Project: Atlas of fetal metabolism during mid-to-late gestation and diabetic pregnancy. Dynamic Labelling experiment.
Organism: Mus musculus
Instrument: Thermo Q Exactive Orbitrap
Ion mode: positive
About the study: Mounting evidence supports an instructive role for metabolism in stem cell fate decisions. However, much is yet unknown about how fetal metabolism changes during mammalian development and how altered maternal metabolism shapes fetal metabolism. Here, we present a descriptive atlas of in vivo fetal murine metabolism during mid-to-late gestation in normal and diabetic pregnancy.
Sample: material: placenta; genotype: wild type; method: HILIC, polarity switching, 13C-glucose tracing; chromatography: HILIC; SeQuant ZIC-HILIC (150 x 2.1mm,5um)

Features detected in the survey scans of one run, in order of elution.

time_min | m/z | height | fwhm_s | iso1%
12.04 | 88.0219 | 3.0e3 | 47 | -
12.09 | 244.9320 | 7.2e3 | 139 | -
12.09 | 228.0060 | 4.0e3 | 71 | -
12.09 | 118.0685 | 3.6e3 | 226 | -
12.09 | 187.0962 | 2.8e3 | 33 | -
12.15 | 487.2119 | 2.9e4 | 23 | 22
12.15 | 509.1937 | 9.5e3 | 20 | -
12.15 | 357.9884 | 6.9e3 | 98 | -
12.15 | 256.0582 | 6.0e3 | 128 | -
12.15 | 126.0548 | 3.3e3 | 47 | -
12.15 | 143.0700 | 3.1e3 | 30 | -
12.15 | 250.9993 | 2.6e3 | 82 | -
12.15 | 213.0356 | 2.5e3 | 40 | -
12.20 | 144.1017 | 6.7e4 | 26 | 8
12.20 | 347.1414 | 2.6e4 | 23 | 14
12.20 | 369.1233 | 9.2e3 | 26 | -
12.20 | 391.1050 | 5.3e3 | 16 | -
12.20 | 531.1754 | 5.3e3 | 16 | -
12.20 | 360.8628 | 3.7e3 | 67 | -
12.20 | 194.9968 | 3.1e3 | 26 | -
12.20 | 221.0166 | 2.7e3 | 36 | -
12.25 | 372.2151 | 3.0e4 | 20 | -
12.25 | 98.0967 | 1.2e4 | 36 | -
12.25 | 116.1070 | 9.2e3 | 33 | -
12.25 | 398.8390 | 4.0e3 | 105 | -
12.25 | 186.1850 | 3.1e3 | 53 | -
12.25 | 87.0445 | 3.0e3 | 53 | -
12.31 | 183.1100 | 2.6e4 | 20 | -
12.31 | 205.0920 | 2.0e4 | 20 | -
12.31 | 245.0839 | 7.4e3 | 16 | -
12.31 | 162.1254 | 6.2e3 | 17 | -
12.31 | 143.1177 | 6.0e3 | 23 | -
12.31 | 375.9360 | 3.3e3 | 63 | -
12.31 | 319.1603 | 3.3e3 | 13 | -
12.31 | 351.9363 | 3.0e3 | 47 | -
12.31 | 212.0609 | 2.9e3 | 26 | -
12.31 | 157.1334 | 2.7e3 | 67 | -
12.31 | 151.0751 | 2.7e3 | 30 | -
12.31 | 138.0660 | 2.7e3 | 50 | -
12.37 | 304.8986 | 5.8e3 | 108 | -
